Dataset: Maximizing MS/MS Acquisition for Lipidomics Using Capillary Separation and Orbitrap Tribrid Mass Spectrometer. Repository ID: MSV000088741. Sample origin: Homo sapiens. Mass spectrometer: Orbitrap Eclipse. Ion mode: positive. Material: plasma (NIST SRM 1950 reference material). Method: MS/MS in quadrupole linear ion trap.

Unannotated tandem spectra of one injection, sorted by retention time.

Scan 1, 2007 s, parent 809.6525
184.016 100
626.596 31
750.601 16
185.008 13
146.989 8
86.007 7
604.622 5

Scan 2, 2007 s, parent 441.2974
99.012 100
352.075 35
158.997 24
381.320 19
181.031 10
95.020 9
265.141 9
385.258 8
123.115 7
56.928 7
68.962 6
71.022 6
315.162 6
83.062 6

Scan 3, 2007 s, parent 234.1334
173.032 100
217.121 84
155.011 63
111.051 58
54.919 26
44.913 20
129.034 16
42.917 16
83.034 14
101.066 13
88.998 12
199.096 11
57.011 10
71.058 8

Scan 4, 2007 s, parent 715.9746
384.828 100
426.857 91
468.857 84
510.799 83
606.020 67
578.966 59
514.707 55
441.875 45
542.869 40
483.813 37
399.701 34
511.238 26
592.051 19
563.870 18

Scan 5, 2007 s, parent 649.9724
262.206 100
264.285 86
265.230 72
631.615 46
549.942 45
263.030 38
280.212 25
480.754 21
283.285 20
252.267 16
423.732 14
381.692 14
465.829 14
282.129 13

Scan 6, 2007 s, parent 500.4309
73.973 100
203.137 16
444.230 8
102.019 4

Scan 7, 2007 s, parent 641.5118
606.672 100
339.320 82
342.350 65
341.309 58
623.741 52
340.216 41
623.210 32
585.177 21
81.009 21
606.261 18
611.877 16
164.955 16
365.087 15
571.451 14

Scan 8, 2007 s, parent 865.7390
184.091 100
597.538 11
780.597 10
721.551 9
86.054 6
146.956 6
682.652 5
183.781 5

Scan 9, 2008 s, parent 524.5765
184.055 100
104.074 71
398.767 30
506.410 17
370.831 9
440.958 6
86.017 6
482.736 6

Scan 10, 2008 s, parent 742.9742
184.018 100
537.908 65
619.904 28
510.716 18
524.821 18
577.787 14
453.948 14
468.860 14
495.794 10
482.839 10
467.729 8
502.497 7
511.257 6
700.852 6

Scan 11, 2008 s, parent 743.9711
184.131 100
539.975 72
621.908 43
512.898 21
470.701 19
498.081 19
413.847 16
497.728 16
455.842 15
513.297 15
469.713 14
496.886 12
621.481 11
184.969 9

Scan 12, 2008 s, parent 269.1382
99.072 100
100.116 54
54.926 37
57.002 31
71.100 24
55.993 21
252.203 15
200.013 13
227.830 11
68.988 11
168.038 10
158.208 10
97.028 9
103.047 9

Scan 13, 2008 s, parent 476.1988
142.088 100
372.081 53
226.975 45
222.070 43
148.967 42
301.988 36
226.088 26
241.168 26
88.057 25
297.135 24
298.099 22
240.102 22
285.131 22
300.919 21

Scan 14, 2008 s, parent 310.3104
101.079 100
59.018 79
83.059 44
56.920 37
265.020 35
97.088 35
69.006 33
111.093 26
81.041 26
71.021 25
148.985 23
59.940 21
163.017 18
123.050 16

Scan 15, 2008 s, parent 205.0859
150.130 100
148.977 59
188.148 50
164.034 38
191.066 36
125.066 34
177.879 34
135.118 29
160.102 29
55.005 26
95.022 26
70.013 21
162.039 20
107.907 19

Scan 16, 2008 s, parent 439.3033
383.125 100
327.079 81
56.986 11
379.297 11

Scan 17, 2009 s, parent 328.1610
239.033 100
221.110 72
225.079 45
99.015 27
91.005 15
234.128 12
154.019 8
85.110 8
310.211 7
226.984 6
83.110 6
97.130 6
251.023 6
153.035 5

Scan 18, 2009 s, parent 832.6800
184.054 100
649.542 83
773.518 37
146.894 16
627.617 9
185.081 5
186.066 4

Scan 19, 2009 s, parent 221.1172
73.070 100
91.014 95
92.032 51
74.063 50
180.060 17
166.053 14
151.951 8
87.110 7
162.201 7
57.062 7
138.073 7
207.943 6
204.209 6
74.987 5

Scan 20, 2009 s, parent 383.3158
327.097 100
71.067 30
56.991 28
95.041 14
85.108 12
82.989 9
81.043 9
212.991 7
109.136 7
197.103 6
66.913 5
123.095 5
68.993 5
239.242 4

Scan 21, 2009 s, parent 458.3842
127.086 100
203.087 63
181.112 62
308.211 45
199.001 28
153.007 26
109.064 17
315.232 15
70.960 14
384.775 14
358.821 14
185.107 13
139.085 13
88.072 12

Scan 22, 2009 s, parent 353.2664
56.982 100
99.099 95
83.058 79
97.071 54
111.112 52
69.050 50
95.092 49
99.966 39
159.170 37
121.050 37
233.071 37
109.112 31
101.042 30
81.016 27

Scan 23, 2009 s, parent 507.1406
123.010 100
423.895 47
381.695 37
124.015 29
104.061 25
412.176 25
382.019 19
395.792 13
479.767 12
381.296 10
466.434 9
125.140 8
465.542 8
255.733 7

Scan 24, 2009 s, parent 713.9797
509.004 100
424.845 83
382.753 77
466.811 64
576.981 56
541.027 39
481.856 39
398.713 36
512.794 35
604.103 34
439.724 30
534.831 22
562.806 21
590.046 19

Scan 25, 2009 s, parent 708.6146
653.531 100
597.512 95
576.468 80
436.323 73
412.309 68
435.340 48
411.377 20
410.347 16
95.041 12
568.186 12
81.039 12
522.324 11
263.259 11
123.052 10

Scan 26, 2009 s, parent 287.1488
111.077 100
99.011 98
69.071 93
269.163 87
175.102 58
95.082 41
57.051 38
243.083 37
161.108 36
271.033 36
213.072 34
81.078 33
119.000 33
245.021 30

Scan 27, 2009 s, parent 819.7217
184.101 100
185.039 27
186.100 10
86.000 5
760.492 4

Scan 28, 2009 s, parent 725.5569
542.547 100
666.533 69
725.552 23
86.097 12
146.887 9
601.511 4

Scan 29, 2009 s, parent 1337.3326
314.306 100
727.231 20
644.704 16
621.922 15
533.700 11
467.007 10
1231.216 10
504.156 10
627.448 9
726.307 9
607.982 8
591.275 8
570.470 7
807.612 7

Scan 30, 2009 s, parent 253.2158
56.951 100
98.961 96
197.128 84
141.064 79
109.095 55
68.973 50
95.077 49
137.113 44
123.116 43
96.977 35
235.127 31
179.061 29
107.037 27
229.012 27

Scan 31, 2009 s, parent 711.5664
570.573 100
599.492 21
655.531 13
528.653 4
569.347 4

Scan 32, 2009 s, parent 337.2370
337.234 100
249.144 30
221.080 24
56.954 22
95.070 20
277.263 18
81.012 16
319.179 14
69.052 13
86.890 13
97.003 13
83.080 12
108.981 11
239.150 9

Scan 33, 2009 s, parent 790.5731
184.070 100
185.024 21
186.023 10
731.529 4

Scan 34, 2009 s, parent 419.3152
172.140 100
71.033 72
149.086 71
56.986 67
171.099 58
85.090 49
149.967 41
403.311 30
150.927 28
72.073 26
97.037 25
81.034 17
83.010 16
123.132 15

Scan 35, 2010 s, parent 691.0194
548.931 100
465.041 73
521.781 67
630.931 56
398.023 48
450.046 44
549.265 44
580.879 39
506.934 39
422.501 38
424.869 35
553.880 34
422.913 34
525.898 34

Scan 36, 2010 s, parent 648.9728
262.278 100
264.242 88
630.637 29
280.288 21
252.125 7
261.904 6
548.834 6
250.209 6
612.533 5
506.931 4

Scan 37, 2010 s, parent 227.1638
54.959 100
83.087 46
72.967 20
100.113 6
209.152 5

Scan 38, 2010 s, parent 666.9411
624.967 100
416.858 60
501.014 57
542.850 55
648.616 52
431.738 47
369.298 46
515.888 45
458.820 44
575.877 38
514.756 32
500.669 30
542.496 30
513.873 28

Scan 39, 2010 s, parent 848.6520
184.065 100
151.126 12
239.174 12
789.441 12
665.441 7
86.092 7
162.940 7
397.311 6
95.118 6
237.135 6
575.511 6
97.003 6
83.038 4
85.062 4

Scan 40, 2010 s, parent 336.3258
319.328 100
95.079 94
56.996 73
69.093 68
151.046 63
125.075 61
80.896 57
149.056 50
97.061 48
150.122 44
109.100 39
54.934 37
160.935 36
276.199 30

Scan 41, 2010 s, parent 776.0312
510.909 100
579.005 61
468.823 58
715.976 56
426.813 52
384.738 50
514.946 45
542.870 43
606.017 42
483.830 34
591.955 33
441.768 29
356.802 28
184.083 25

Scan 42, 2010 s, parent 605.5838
346.371 100
299.205 98
570.608 79
264.290 73
265.309 69
283.313 17
236.234 15
282.234 12
237.185 12
95.065 11
80.987 11
587.627 7
97.051 6
252.279 6

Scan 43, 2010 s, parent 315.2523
139.160 100
203.107 90
121.140 64
148.968 43
56.980 42
226.097 40
91.081 39
80.969 36
54.919 36
71.034 34
185.052 29
96.989 28
92.102 24
68.955 19

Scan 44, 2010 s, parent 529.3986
184.022 100
104.113 79
511.385 17

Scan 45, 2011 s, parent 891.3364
314.252 100
806.497 57
747.449 48
623.653 39
623.299 17
146.944 13
780.685 13
86.073 12
183.959 11
806.904 10
855.479 10
509.271 9
624.096 9
430.018 9

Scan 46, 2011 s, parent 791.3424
184.025 100
185.031 16
734.544 9
86.078 7
264.222 5
316.363 4

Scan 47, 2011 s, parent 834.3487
184.064 100
651.628 18
86.096 6
775.672 6

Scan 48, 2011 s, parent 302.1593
99.028 100
213.064 16
54.911 7
141.087 5
102.002 4

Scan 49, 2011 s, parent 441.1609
99.036 100
352.115 34
381.248 9
158.941 8
385.165 7
315.211 4

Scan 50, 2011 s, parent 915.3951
647.698 100
771.387 40
184.061 32
830.549 27
600.468 26
721.410 25
358.726 24
146.902 24
141.973 24
442.788 24
717.130 22
854.438 22
771.739 20
367.735 19

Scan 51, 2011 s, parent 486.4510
60.044 100
358.772 32
415.293 16
102.126 15
88.032 13
267.322 12
242.841 12
402.684 11
59.038 11
285.125 10
358.382 10
426.194 9
337.250 9
338.247 9

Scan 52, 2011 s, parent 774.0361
239.071 100
225.005 65
221.042 65
184.036 50
299.026 43
240.028 40
222.118 39
507.933 38
300.088 32
713.006 28
167.057 28
148.969 28
423.739 27
226.041 24

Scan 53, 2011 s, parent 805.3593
622.578 100
746.621 45
621.603 25
184.060 23
146.904 16
86.061 15
608.294 10
600.570 10
552.241 8
496.329 7
495.260 7
552.600 6
664.414 4
551.269 4

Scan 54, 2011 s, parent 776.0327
511.885 100
716.993 72
515.892 70
579.958 70
427.808 64
607.077 60
543.863 43
469.893 40
592.911 37
484.833 34
442.841 32
356.815 30
542.848 30
469.549 24

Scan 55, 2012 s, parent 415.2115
119.103 100
120.114 60
74.075 6
90.998 6
346.010 6
129.039 5
151.012 5
202.072 5

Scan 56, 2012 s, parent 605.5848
571.571 100
347.375 72
265.253 66
299.237 56
300.297 52
346.330 47
264.204 31
588.572 30
266.025 17
95.054 15
570.441 13
237.230 13
97.071 12
109.127 11

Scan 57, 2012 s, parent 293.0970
123.040 100
101.067 52
148.919 23
197.126 13
56.911 10
95.080 8
251.134 8
237.136 8
85.011 6
193.129 6
177.113 6
109.123 5
233.093 5
219.060 5

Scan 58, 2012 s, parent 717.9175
184.074 100
512.868 64
580.895 51
386.787 31
593.915 26
428.667 25
607.992 24
470.930 24
384.660 23
401.661 22
485.195 17
356.672 16
516.852 15
358.657 15

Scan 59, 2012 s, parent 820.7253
183.987 100
184.997 14
186.023 10
86.036 5

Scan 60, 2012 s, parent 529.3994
184.065 100
104.080 78
512.382 30
185.030 29
369.338 27
105.133 22
102.095 10
86.109 6
513.115 5
258.121 5

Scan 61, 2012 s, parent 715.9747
511.984 100
427.745 92
579.875 66
469.864 63
543.874 56
385.862 52
607.006 46
484.810 44
384.733 34
442.825 33
522.968 28
425.653 26
427.065 24
564.901 24

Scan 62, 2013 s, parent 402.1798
99.064 100
226.019 82
296.149 74
225.027 70
240.041 62
239.094 55
222.133 52
299.975 32
221.112 31
149.105 30
100.049 27
314.041 23
295.130 23
171.016 20

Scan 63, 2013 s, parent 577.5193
95.041 100
109.095 86
81.052 76
97.071 59
83.028 57
68.944 54
265.280 51
71.017 48
67.019 46
121.091 44
239.269 38
85.064 33
135.081 31
123.141 31

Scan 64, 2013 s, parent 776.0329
517.889 100
545.900 80
581.775 69
486.911 56
582.125 53
556.043 51
429.866 46
545.023 44
467.568 43
512.926 43
513.718 42
387.931 42
544.455 40
142.043 39

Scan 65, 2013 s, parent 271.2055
229.026 100
142.101 61
57.017 60
253.207 45
95.116 43
147.108 42
109.089 33
130.061 32
83.059 29
123.061 26
197.127 26
70.997 26
99.013 25
97.099 23

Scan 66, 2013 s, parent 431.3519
361.020 100
166.956 96
165.116 31
151.105 29
90.974 27
73.007 27
71.078 23
148.991 22
207.153 21
166.011 20
231.198 17
85.085 17
56.961 16
327.082 15

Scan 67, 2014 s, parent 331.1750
99.026 100
228.995 21
57.039 19
270.956 18
107.939 16
91.088 14
80.982 12
313.088 12
109.092 11
117.086 10
121.079 10
257.129 8
123.162 8
224.111 8

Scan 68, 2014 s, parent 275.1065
105.021 100
197.040 50
257.110 37
122.997 34
95.120 23
56.959 20
201.088 18
109.138 17
135.084 17
111.136 12
71.081 10
148.882 10
187.218 9
121.069 9

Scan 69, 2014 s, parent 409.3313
271.122 100
228.987 97
71.088 88
83.053 56
95.045 38
97.092 37
56.912 30
69.026 28
80.993 26
135.072 21
109.051 21
121.057 21
137.103 17
66.942 14

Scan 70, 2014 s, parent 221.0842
148.950 100
73.000 18
91.047 17
208.957 10
93.098 10
75.071 9
121.089 7
57.002 7
163.211 7
176.998 6
81.058 4
74.059 4

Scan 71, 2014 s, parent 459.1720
383.351 100
158.976 86
225.124 76
300.035 64
148.978 60
299.114 56
239.040 55
240.016 47
226.017 45
167.014 42
220.990 38
222.124 34
167.987 31
91.021 29

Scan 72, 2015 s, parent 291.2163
121.040 100
197.079 39
273.252 39
123.092 34
105.040 26
81.062 26
57.021 23
213.064 21
95.015 20
149.126 20
133.028 17
147.089 17
245.067 15
178.949 14

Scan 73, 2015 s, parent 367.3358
197.068 100
57.000 13
58.983 12
159.098 10
80.985 9
95.061 9
147.004 7
69.016 7
97.122 6
145.021 6
84.960 6
71.084 5
213.256 5
109.076 5

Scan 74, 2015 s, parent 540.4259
340.292 100
123.088 18
283.231 12
113.972 7
184.034 6
302.186 6
285.214 6
89.023 5
334.811 5
133.112 5
102.094 5
504.460 5
202.049 5
301.017 5

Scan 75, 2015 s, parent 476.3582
239.055 100
225.012 96
299.060 79
221.075 77
295.122 74
369.110 71
148.991 54
166.974 47
381.302 21
281.059 15
73.105 15
226.957 13
355.072 12
313.215 12

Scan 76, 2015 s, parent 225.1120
54.895 100
81.081 36
105.060 25
78.922 11
147.010 5
56.947 5

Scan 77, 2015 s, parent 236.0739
219.093 100
141.001 61
103.982 53
56.960 38
180.085 37
95.042 34
55.913 30
133.066 27
105.029 17
179.099 14
57.955 11
218.146 11
77.002 10
171.004 9

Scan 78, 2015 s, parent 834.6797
184.002 100
651.631 16
775.565 8

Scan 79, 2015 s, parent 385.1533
227.033 100
225.039 55
241.067 43
223.083 35
239.040 35
300.953 34
149.010 28
167.027 27
298.984 25
297.045 22
221.060 19
225.989 19
229.026 19
91.042 19

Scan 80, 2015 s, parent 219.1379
99.966 100
156.022 22
112.082 17
111.090 13
173.967 11
55.019 8
84.058 7
83.071 7
159.933 6
101.043 5
161.958 5
129.998 4

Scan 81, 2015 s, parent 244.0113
83.032 100
54.987 77
72.919 23
160.002 20
216.029 9
188.036 8
226.109 7
85.035 5

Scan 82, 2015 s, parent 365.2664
347.332 100
305.279 88
95.072 87
109.010 79
229.013 68
123.126 54
88.038 49
68.997 46
83.063 44
121.083 44
57.053 43
71.041 42
59.002 40
307.138 37

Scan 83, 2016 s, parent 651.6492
633.689 100
284.300 13
285.323 8
266.295 8
267.260 6
615.713 6
302.355 5
551.877 5

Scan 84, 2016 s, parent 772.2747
315.315 100
592.575 59
314.370 46
184.035 39
146.985 38
716.579 37
509.930 21
715.004 21
570.649 19
467.924 19
425.788 18
383.732 14
541.871 13
513.865 13

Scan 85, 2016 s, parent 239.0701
221.232 100
91.068 48
73.016 33
57.058 27
88.958 24
95.050 23
105.060 21
133.045 21
123.082 20
118.970 14
193.120 12
81.109 10
109.009 8
163.014 8

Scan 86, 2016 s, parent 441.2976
99.009 100
99.999 64
353.099 43
382.454 23
351.806 21
97.041 20
159.050 20
117.026 19
108.869 19
407.249 15
424.265 15
181.905 15
123.083 14
153.996 13

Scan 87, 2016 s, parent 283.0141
142.078 100
88.111 38
54.931 10

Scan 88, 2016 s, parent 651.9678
633.721 100
551.953 21
284.271 17
285.239 13
425.801 10
267.206 9
266.315 9
467.784 7
509.870 7
524.883 6
615.723 6
399.889 4

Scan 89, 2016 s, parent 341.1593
99.061 100
73.042 81
91.057 73
325.077 23
56.960 22
54.906 18
85.077 10
81.054 9
70.971 9
68.964 6
123.052 5
74.982 4
305.110 4
97.109 4

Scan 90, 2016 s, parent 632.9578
264.315 100
382.821 34
466.902 32
508.856 32
550.957 31
614.774 31
481.825 20
266.221 19
284.239 19
424.890 17
523.784 16
439.681 16
263.214 16
424.497 15

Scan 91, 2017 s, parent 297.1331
227.086 100
225.083 32
73.016 30
54.976 27
283.009 23
91.044 23
57.053 22
281.055 19
69.014 18
226.101 15
229.054 15
81.069 11
83.066 10
71.002 9
